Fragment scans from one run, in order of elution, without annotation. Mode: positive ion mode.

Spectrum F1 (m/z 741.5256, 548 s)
[485.7621, 8]
[600.4730, 100]
[601.0000, 6]
[635.4324, 19]
[639.8565, 10]
[643.4104, 10]

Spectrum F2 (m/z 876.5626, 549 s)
[474.5051, 4]
[575.6798, 4]
[576.4656, 10]
[577.5443, 11]
[578.5061, 6]
[601.4526, 8]
[602.6497, 6]
[642.3636, 2]
[663.7696, 6]
[734.5966, 3]
[761.1300, 4]
[790.4065, 3]
[794.4546, 2]
[808.4623, 100]
[817.3118, 12]
[858.8398, 16]

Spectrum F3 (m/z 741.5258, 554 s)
[434.2288, 5]
[485.3802, 14]
[577.8636, 8]
[599.7273, 3]
[600.4778, 100]
[621.3142, 8]
[635.9091, 3]
[643.5455, 2]
[681.6364, 3]
[723.4802, 33]

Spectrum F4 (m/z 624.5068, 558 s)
[154.9817, 13]
[157.0217, 16]
[159.0209, 17]
[167.0148, 11]
[168.9868, 20]
[171.0363, 19]
[173.0533, 12]
[181.0203, 13]
[183.0267, 19]
[185.0793, 15]
[197.0432, 15]
[199.0473, 15]
[201.0909, 12]
[209.0562, 11]
[211.0988, 14]
[213.1685, 12]
[223.0802, 13]
[225.0793, 12]
[239.1580, 14]
[313.2257, 100]
[314.2725, 19]
[337.1898, 28]

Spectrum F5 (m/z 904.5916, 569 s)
[286.9217, 100]
[288.0005, 23]
[536.3191, 3]
[599.6865, 3]
[625.4125, 4]
[648.4633, 8]
[784.5810, 18]
[800.2212, 5]
[813.7675, 3]
[819.2787, 14]
[844.5013, 3]
[845.4669, 7]
[886.5288, 19]

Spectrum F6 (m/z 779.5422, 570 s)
[184.0627, 68]
[185.1615, 23]
[341.1359, 8]
[497.4161, 6]
[523.3180, 7]
[541.0909, 3]
[624.4752, 100]
[638.4838, 23]
[655.5849, 8]
[681.7273, 3]
[736.0513, 7]
[751.4546, 3]
[761.5024, 13]

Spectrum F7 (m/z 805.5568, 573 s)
[184.0683, 100]
[184.9697, 14]
[484.8048, 4]
[487.3189, 4]
[552.3347, 5]
[620.3547, 4]
[650.5135, 29]

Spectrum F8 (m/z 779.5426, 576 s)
[183.9468, 66]
[467.4071, 4]
[494.5905, 4]
[530.2194, 5]
[624.5353, 100]
[646.4449, 14]
[655.6784, 7]
[736.7234, 8]

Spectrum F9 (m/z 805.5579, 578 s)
[183.9905, 100]
[184.9802, 20]
[552.5342, 3]
[650.4728, 34]
[679.2831, 2]
[787.6827, 5]

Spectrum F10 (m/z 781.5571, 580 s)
[183.9752, 100]
[185.0607, 15]
[626.4091, 11]

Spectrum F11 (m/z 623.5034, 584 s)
[155.0075, 11]
[157.0063, 12]
[159.0772, 14]
[169.0079, 18]
[171.0536, 19]
[173.0412, 11]
[181.0005, 11]
[183.0508, 13]
[185.0131, 17]
[197.0409, 14]
[199.1271, 12]
[201.0663, 13]
[209.1588, 10]
[211.1753, 13]
[213.0426, 10]
[223.1808, 10]
[225.0571, 10]
[237.0598, 9]
[239.0968, 15]
[313.1943, 100]
[337.1538, 30]
[367.2379, 13]

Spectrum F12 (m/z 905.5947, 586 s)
[283.0203, 24]
[286.9052, 100]
[287.9955, 6]
[289.0402, 5]
[363.4114, 3]
[438.2281, 3]
[461.2800, 3]
[599.5025, 2]
[600.4821, 5]
[605.5162, 9]
[623.2711, 5]
[645.4576, 52]
[663.1350, 2]
[720.4901, 2]
[785.6562, 5]
[818.4992, 5]
[862.6859, 2]

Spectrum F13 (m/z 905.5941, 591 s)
[283.0665, 24]
[286.9603, 100]
[287.9424, 12]
[289.0738, 8]
[577.3179, 8]
[598.2265, 3]
[599.1355, 2]
[600.3809, 16]
[605.8252, 5]
[623.5284, 9]
[645.5282, 57]
[648.4274, 7]
[649.6220, 5]
[661.5792, 2]
[785.5400, 6]
[837.4953, 2]
[845.3103, 3]
[887.6002, 12]

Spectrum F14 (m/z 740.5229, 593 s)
[184.1991, 13]
[313.0482, 3]
[404.3567, 5]
[433.4069, 4]
[459.3176, 9]
[484.2352, 3]
[586.5438, 9]
[599.3873, 100]
[697.3726, 24]

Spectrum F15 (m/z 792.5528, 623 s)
[184.0612, 29]
[373.1902, 3]
[623.3895, 65]
[649.5793, 5]
[650.2324, 6]
[650.8350, 7]
[651.4562, 100]
[749.3370, 3]

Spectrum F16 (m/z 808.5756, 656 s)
[183.9803, 100]
[184.9593, 25]
[185.9990, 9]
[480.1768, 2]
[487.2541, 3]
[551.2947, 2]
[552.2343, 11]
[623.3895, 28]
[710.5611, 4]
[765.5841, 4]

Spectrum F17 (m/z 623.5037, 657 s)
[144.9593, 10]
[154.9908, 12]
[157.0115, 13]
[159.0231, 13]
[164.9653, 11]
[169.0081, 17]
[171.0187, 16]
[173.0454, 11]
[181.0519, 13]
[183.0043, 17]
[185.0012, 13]
[195.0175, 10]
[197.0458, 13]
[198.9865, 12]
[201.0369, 9]
[209.1004, 9]
[211.0981, 17]
[223.0955, 11]
[239.0338, 14]
[313.2063, 100]
[337.1985, 41]
[367.2307, 11]

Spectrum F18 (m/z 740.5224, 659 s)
[313.2269, 7]
[330.0432, 7]
[400.1330, 9]
[459.3157, 4]
[484.4971, 3]
[542.4604, 11]
[599.4865, 100]
[642.6240, 7]
[697.4542, 21]

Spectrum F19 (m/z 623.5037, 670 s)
[145.0005, 10]
[154.9700, 12]
[156.9257, 14]
[159.0118, 12]
[165.0044, 10]
[169.0114, 16]
[171.0079, 19]
[173.0341, 11]
[181.0055, 14]
[183.0434, 16]
[185.0536, 17]
[187.0613, 10]
[197.0464, 11]
[199.0844, 13]
[201.0755, 15]
[209.0588, 11]
[211.0607, 12]
[237.1010, 10]
[239.0834, 15]
[313.1912, 100]
[337.2326, 47]
[367.2529, 11]

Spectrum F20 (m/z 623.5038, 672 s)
[155.0068, 13]
[156.9628, 13]
[158.9904, 11]
[164.9999, 10]
[166.9931, 10]
[169.1021, 19]
[171.0066, 19]
[173.1126, 11]
[181.0027, 14]
[183.0246, 18]
[185.0407, 17]
[197.0426, 11]
[199.0123, 11]
[201.1063, 14]
[209.0386, 10]
[211.0648, 12]
[223.0880, 11]
[225.1723, 12]
[239.0992, 17]
[313.1922, 100]
[337.2123, 45]
[367.1931, 10]

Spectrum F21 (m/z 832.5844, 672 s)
[207.8035, 27]
[501.9140, 23]
[504.4203, 54]
[522.3647, 73]
[549.5956, 12]
[550.4153, 100]
[551.3726, 17]
[552.2518, 44]
[568.5321, 35]
[589.2254, 9]
[637.5491, 14]
[647.4359, 23]
[655.5854, 11]
[677.6860, 10]
[734.9924, 21]
[743.5128, 17]
[745.4642, 33]
[747.5964, 11]
[770.3673, 19]
[772.5369, 22]
[773.0457, 12]
[814.6880, 11]

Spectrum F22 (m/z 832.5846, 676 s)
[185.0369, 9]
[186.0876, 9]
[208.2303, 9]
[351.1818, 3]
[355.8182, 3]
[373.2248, 9]
[504.4383, 29]
[518.5085, 9]
[520.2300, 10]
[522.2476, 100]
[545.3267, 10]
[550.3676, 41]
[552.4828, 29]
[568.1504, 18]
[623.4167, 13]
[751.4445, 22]
[770.3636, 3]
[771.8776, 8]
[772.5032, 15]
[773.4572, 22]

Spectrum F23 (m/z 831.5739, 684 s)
[185.0847, 11]
[207.8829, 8]
[444.7174, 7]
[503.0756, 18]
[520.3696, 40]
[521.5237, 22]
[550.2806, 26]
[551.3304, 12]
[568.3824, 9]
[569.5057, 4]
[577.1390, 4]
[646.5884, 4]
[647.3166, 3]
[648.7205, 29]
[690.5068, 4]
[744.0496, 4]
[763.7639, 13]
[770.3584, 9]
[771.4230, 37]
[772.4666, 100]
[813.6379, 7]

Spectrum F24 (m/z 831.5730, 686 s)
[185.1344, 6]
[201.2162, 4]
[391.1335, 3]
[502.4945, 15]
[520.7202, 10]
[521.6229, 34]
[526.8708, 4]
[544.1718, 12]
[550.3757, 7]
[551.3831, 15]
[565.8908, 7]
[568.2521, 9]
[624.2262, 5]
[646.4057, 5]
[648.5076, 45]
[743.5089, 5]
[744.4936, 4]
[771.4501, 100]
[772.5118, 44]

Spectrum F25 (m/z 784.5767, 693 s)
[183.9819, 100]
[184.9681, 24]
[185.9923, 9]
[599.4189, 13]
[629.5454, 3]

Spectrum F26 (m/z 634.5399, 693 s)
[337.3647, 15]
[348.1387, 4]
[352.2727, 2]
[359.1331, 3]
[377.4064, 4]
[390.3716, 12]
[599.5252, 32]
[616.6364, 2]
[617.3759, 100]

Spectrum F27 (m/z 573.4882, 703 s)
[134.9763, 28]
[146.9914, 15]
[149.0256, 27]
[159.0057, 16]
[161.0406, 23]
[163.0955, 25]
[175.0677, 24]
[189.0287, 17]
[219.0901, 31]
[237.1533, 70]
[245.1582, 32]
[263.1621, 65]
[301.1726, 15]
[311.1841, 61]
[313.2169, 51]
[317.1998, 22]
[319.2425, 100]
[337.1951, 60]
[339.2946, 17]
[481.3396, 19]
[499.4169, 46]
[517.4262, 33]

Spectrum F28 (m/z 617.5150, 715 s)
[317.1969, 2]
[335.2291, 2]
[339.2386, 3]
[345.2471, 2]
[359.2509, 2]
[373.2687, 2]
[387.3403, 2]
[477.4488, 2]
[491.3161, 4]
[501.3670, 2]
[505.3518, 7]
[507.4203, 4]
[519.3505, 8]
[525.4225, 17]
[533.4048, 7]
[543.4390, 12]
[547.3748, 3]
[559.4265, 2]
[561.4434, 4]
[581.4548, 4]
[598.4750, 9]
[599.4619, 100]

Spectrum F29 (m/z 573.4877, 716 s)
[135.0407, 23]
[147.0062, 14]
[149.1551, 27]
[161.0605, 19]
[162.9889, 25]
[175.0310, 25]
[177.0170, 14]
[189.1454, 17]
[219.1228, 30]
[237.1559, 69]
[245.1148, 41]
[263.1442, 61]
[311.1815, 56]
[313.2097, 47]
[317.1779, 20]
[319.1985, 100]
[337.1825, 50]
[339.2804, 21]
[481.3870, 18]
[499.4427, 49]
[517.3722, 32]
[555.3923, 17]

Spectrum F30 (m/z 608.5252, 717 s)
[309.1818, 2]
[310.9590, 4]
[327.1501, 6]
[337.4116, 29]
[465.6751, 6]
[552.3742, 9]
[573.5112, 100]
[590.8455, 26]
[591.4908, 47]

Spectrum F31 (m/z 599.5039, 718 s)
[146.9468, 4]
[149.0055, 5]
[157.0943, 3]
[161.0101, 6]
[163.0079, 6]
[175.0590, 9]
[177.0595, 5]
[189.0511, 5]
[203.0524, 5]
[245.1327, 11]
[263.1248, 21]
[269.1692, 7]
[301.2120, 4]
[313.2085, 100]
[317.1803, 8]
[319.2009, 29]
[337.1991, 17]
[339.2217, 8]
[507.4068, 7]
[525.4321, 11]
[543.3419, 9]
[581.3532, 4]

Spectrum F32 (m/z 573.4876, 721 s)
[135.0293, 25]
[147.0204, 15]
[148.9995, 22]
[161.0698, 20]
[163.1032, 26]
[175.0631, 27]
[177.0318, 15]
[189.0269, 15]
[219.1873, 26]
[235.2050, 15]
[237.1135, 65]
[245.1836, 40]
[263.1229, 59]
[311.1763, 58]
[313.1957, 49]
[317.2266, 26]
[319.2332, 100]
[337.2245, 53]
[339.2488, 17]
[481.3675, 17]
[499.4215, 41]
[517.3745, 26]

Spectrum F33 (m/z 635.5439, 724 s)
[207.0909, 6]
[307.3636, 4]
[335.1873, 24]
[338.1818, 5]
[357.2042, 40]
[370.2228, 8]
[373.4126, 8]
[441.0419, 8]
[516.4545, 4]
[534.7768, 10]
[600.5009, 16]
[617.8182, 4]
[618.4099, 100]

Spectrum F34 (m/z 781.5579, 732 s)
[183.9664, 100]
[185.1035, 19]
[624.2324, 2]
[624.7778, 4]
[625.4789, 5]
[626.5311, 22]
[722.3633, 17]

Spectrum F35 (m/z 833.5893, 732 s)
[185.1131, 50]
[211.0127, 8]
[234.1547, 22]
[257.0154, 10]
[492.3223, 22]
[502.4383, 7]
[504.3084, 55]
[505.3687, 17]
[522.4121, 77]
[523.4011, 76]
[550.2357, 100]
[551.3899, 87]
[552.5934, 5]
[568.3545, 20]
[623.5403, 9]
[648.4974, 5]
[649.6601, 17]
[677.3724, 8]
[678.9614, 5]
[773.6595, 10]
[774.6151, 14]
[787.6331, 5]

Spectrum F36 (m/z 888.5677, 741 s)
[269.2712, 7]
[270.2100, 3]
[341.3608, 10]
[342.2531, 9]
[343.2763, 16]
[344.3875, 6]
[603.3186, 2]
[604.2546, 2]
[627.4537, 27]
[628.4321, 100]
[870.3503, 6]

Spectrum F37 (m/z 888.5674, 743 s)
[269.2151, 4]
[270.2379, 3]
[325.3184, 2]
[341.3080, 11]
[342.3993, 9]
[343.3472, 11]
[344.2721, 9]
[627.5008, 31]
[628.4347, 100]
[870.4149, 5]

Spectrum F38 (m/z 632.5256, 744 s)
[172.0909, 2]
[177.9024, 14]
[204.2533, 13]
[277.1252, 5]
[293.1390, 5]
[294.1656, 14]
[317.1080, 17]
[335.1401, 19]
[337.4120, 9]
[341.3982, 13]
[344.1830, 8]
[345.2622, 9]
[349.0909, 3]
[350.1667, 17]
[385.7786, 6]
[430.4077, 9]
[453.1858, 25]
[513.5890, 10]
[602.6021, 6]
[614.7049, 21]
[615.4595, 100]

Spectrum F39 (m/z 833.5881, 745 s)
[209.8934, 6]
[233.9928, 2]
[273.2737, 7]
[299.2744, 3]
[383.4636, 3]
[504.3178, 21]
[505.3871, 3]
[522.4457, 83]
[523.5407, 6]
[531.7158, 6]
[546.4435, 3]
[550.3792, 100]
[551.2486, 32]
[568.2267, 17]
[623.3183, 5]
[649.4835, 11]
[650.6981, 4]
[677.8174, 3]
[685.4977, 3]
[772.6278, 5]
[773.6248, 9]
[774.3507, 3]

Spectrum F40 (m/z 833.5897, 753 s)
[211.1494, 9]
[381.2646, 9]
[504.2288, 23]
[505.3425, 29]
[521.6200, 5]
[522.3298, 35]
[523.5079, 28]
[526.1425, 3]
[549.3419, 16]
[550.3452, 100]
[551.5331, 48]
[553.6367, 9]
[562.3220, 3]
[569.8276, 7]
[650.4781, 33]
[772.4645, 9]
[773.3813, 5]
[774.4654, 32]
[815.2117, 14]

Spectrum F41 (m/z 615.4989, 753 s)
[241.1235, 3]
[259.2115, 4]
[261.1452, 3]
[335.1807, 3]
[337.2464, 5]
[339.2361, 6]
[461.3271, 3]
[475.4203, 3]
[477.3409, 3]
[489.4566, 4]
[491.3450, 3]
[503.3143, 6]
[505.3801, 8]
[517.3812, 7]
[523.3977, 22]
[531.3557, 7]
[541.4199, 11]
[545.4007, 5]
[557.5092, 3]
[559.3931, 6]
[579.4514, 4]
[597.4530, 100]

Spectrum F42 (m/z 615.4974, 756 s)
[259.1619, 4]
[261.1974, 3]
[287.2369, 3]
[317.1996, 3]
[335.2242, 4]
[337.2333, 5]
[339.2444, 6]
[357.2568, 3]
[475.3097, 3]
[477.3499, 3]
[489.3663, 3]
[491.3080, 3]
[503.3412, 5]
[505.3579, 8]
[517.4018, 8]
[523.4174, 25]
[531.3640, 8]
[541.4028, 11]
[545.4033, 4]
[559.4091, 5]
[579.4992, 4]
[597.4209, 100]

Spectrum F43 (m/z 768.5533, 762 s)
[184.0548, 13]
[341.3685, 5]
[599.5485, 16]
[626.3453, 3]
[627.4033, 100]

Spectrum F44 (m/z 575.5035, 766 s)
[135.0079, 14]
[136.9866, 10]
[145.1189, 9]
[147.0037, 17]
[148.9954, 20]
[150.9930, 9]
[161.0127, 17]
[163.0085, 19]
[171.0606, 9]
[175.0687, 22]
[177.0670, 13]
[189.0558, 14]
[221.1086, 9]
[237.1250, 16]
[239.0392, 31]
[245.1565, 30]
[263.1544, 78]
[265.1547, 10]
[301.2014, 12]
[313.2111, 46]
[319.2169, 100]
[501.4453, 31]

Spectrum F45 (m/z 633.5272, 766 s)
[293.3665, 35]
[303.0526, 11]
[349.3636, 5]
[352.4134, 11]
[353.3184, 12]
[479.2513, 30]
[598.3766, 54]
[615.4954, 20]
[616.7427, 100]

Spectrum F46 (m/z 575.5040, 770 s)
[132.9432, 9]
[135.1282, 16]
[147.0016, 11]
[149.0422, 22]
[161.0340, 19]
[162.9627, 20]
[172.9796, 9]
[175.0536, 23]
[177.0309, 15]
[189.0745, 15]
[221.0757, 11]
[237.1186, 17]
[239.0826, 31]
[245.1365, 32]
[249.2153, 9]
[263.1493, 87]
[265.1313, 13]
[301.1987, 12]
[313.1830, 55]
[319.1796, 100]
[501.5074, 24]
[519.4019, 13]

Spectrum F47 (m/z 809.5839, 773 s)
[183.9674, 100]
[184.9856, 25]
[186.0616, 12]

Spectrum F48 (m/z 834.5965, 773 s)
[185.0303, 14]
[186.1299, 36]
[207.9658, 19]
[212.1914, 18]
[448.7215, 12]
[478.4263, 18]
[504.2592, 20]
[505.4547, 16]
[506.2826, 88]
[521.4475, 13]
[522.2734, 26]
[523.2939, 28]
[524.2900, 39]
[550.4653, 68]
[551.3401, 100]
[552.1942, 19]
[552.7012, 8]
[568.4412, 10]
[569.1795, 17]
[649.4907, 45]
[651.6266, 31]
[747.3193, 62]

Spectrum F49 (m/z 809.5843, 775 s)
[183.9769, 100]
[184.9702, 23]
[185.9612, 11]
[187.1016, 2]

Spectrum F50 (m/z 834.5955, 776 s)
[186.0981, 12]
[198.2106, 15]
[208.1499, 13]
[212.1425, 8]
[451.1512, 11]
[504.4193, 48]
[505.3633, 22]
[508.1091, 8]
[522.3499, 26]
[524.3895, 50]
[550.3643, 100]
[551.3428, 71]
[552.4387, 26]
[568.6256, 15]
[570.0939, 7]
[627.5741, 11]
[646.8989, 11]
[649.4377, 35]
[651.5475, 18]
[736.7229, 28]
[747.3578, 45]
[816.6113, 14]

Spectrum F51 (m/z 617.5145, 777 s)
[261.1657, 3]
[287.1422, 3]
[317.2917, 3]
[331.2568, 3]
[335.1599, 2]
[339.2295, 3]
[373.3665, 2]
[387.2801, 3]
[491.3383, 4]
[501.4362, 3]
[505.4266, 8]
[507.4241, 4]
[519.3933, 9]
[524.4615, 3]
[525.4188, 19]
[533.4054, 7]
[543.4425, 12]
[547.4866, 3]
[561.3904, 4]
[581.4230, 4]
[598.4250, 10]
[599.4320, 100]

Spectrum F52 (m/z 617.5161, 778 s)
[261.1929, 2]
[287.1707, 2]
[317.2202, 2]
[335.2421, 2]
[337.2078, 2]
[339.2342, 3]
[359.2703, 2]
[387.2728, 2]
[477.3464, 3]
[491.3796, 4]
[505.3768, 6]
[507.4519, 4]
[519.3939, 8]
[524.4318, 3]
[525.4393, 18]
[533.3578, 7]
[543.4030, 11]
[547.3552, 3]
[561.4827, 3]
[581.4282, 3]
[598.4675, 14]
[599.4126, 100]

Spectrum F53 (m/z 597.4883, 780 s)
[145.0278, 12]
[148.9732, 11]
[159.0100, 16]
[161.0301, 17]
[163.1133, 12]
[172.9865, 10]
[187.1257, 9]
[243.1775, 22]
[245.1953, 11]
[261.1485, 20]
[263.1603, 21]
[311.2051, 19]
[317.2035, 64]
[319.1343, 26]
[335.3147, 19]
[337.2125, 100]
[339.3046, 15]
[505.4107, 30]
[523.4363, 33]
[541.3632, 23]
[561.4904, 10]
[579.4619, 14]

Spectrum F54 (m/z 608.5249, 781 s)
[181.8672, 5]
[337.2116, 41]
[379.3123, 5]
[496.1397, 17]
[551.3420, 14]
[552.2867, 56]
[573.5698, 100]
[589.3188, 11]
[591.4164, 79]

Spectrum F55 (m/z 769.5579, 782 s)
[184.0529, 30]
[185.0962, 4]
[189.0411, 5]
[439.3815, 3]
[485.2254, 4]
[507.0837, 6]
[599.5345, 2]
[600.6422, 21]
[628.5493, 100]
[639.6549, 3]
[645.4470, 34]
[671.7025, 6]

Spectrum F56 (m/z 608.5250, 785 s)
[337.2635, 41]
[437.4546, 3]
[440.1734, 24]
[495.0802, 17]
[551.4048, 9]
[552.3495, 100]
[573.5665, 82]
[590.3627, 10]
[591.2578, 76]
[591.8182, 3]

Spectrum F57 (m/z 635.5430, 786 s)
[225.1477, 3]
[313.1395, 5]
[337.2724, 21]
[352.2343, 4]
[407.3587, 28]
[438.2201, 4]
[600.6031, 27]
[618.4882, 100]

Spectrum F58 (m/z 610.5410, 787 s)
[231.2051, 26]
[266.9981, 14]
[268.3292, 7]
[269.0400, 14]
[273.0455, 13]
[283.3174, 8]
[294.2236, 15]
[311.1932, 17]
[337.0850, 66]
[355.1266, 50]
[434.2341, 7]
[575.1094, 25]
[575.6280, 100]
[591.7988, 18]
[592.6011, 6]
[593.4153, 25]

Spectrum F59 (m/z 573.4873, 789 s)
[135.0125, 23]
[147.1032, 14]
[149.0235, 34]
[161.0397, 21]
[163.0639, 26]
[175.0135, 21]
[177.0397, 16]
[189.0906, 13]
[219.2279, 25]
[237.1323, 71]
[245.1412, 31]
[263.1488, 66]
[301.2309, 13]
[311.1515, 71]
[313.2946, 28]
[317.1858, 15]
[319.2270, 100]
[337.2316, 50]
[339.2690, 18]
[481.4362, 24]
[499.4855, 46]
[517.3481, 32]

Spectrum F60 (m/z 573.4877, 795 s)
[134.9691, 23]
[147.0810, 12]
[148.9986, 29]
[161.1189, 20]
[163.0240, 22]
[173.0363, 13]
[175.1534, 20]
[177.0918, 13]
[219.1219, 21]
[237.1131, 57]
[245.1554, 34]
[263.1563, 65]
[301.2201, 12]
[311.1985, 59]
[313.3102, 27]
[317.3193, 12]
[319.2212, 100]
[337.2062, 48]
[339.2559, 15]
[481.3920, 18]
[499.4344, 50]
[517.3990, 25]

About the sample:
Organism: Mus musculus
MS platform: LTQ-FT Thermo Scientific
Preparation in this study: Lipid droplets isolated from mouse liver, lipids extracted, diluted 1:50 for TG and 1:3 for phospholipids; reverse-phase C18 UHPLC (Hypersil GOLD) with positive ESI on LTQ-FT Ultra.
Genotype: wild type
Method: phospholipid positive mode LC-MS, FT-ICR
Treatment: fasted, normal chow diet
Material: hepatocyte lipid droplets
Dataset: MetaboLights MTBLS26 - GNPS Lipidomic analysis of lipid droplets from murine hepatocytes reveals distinct signatures for nutritional stress.
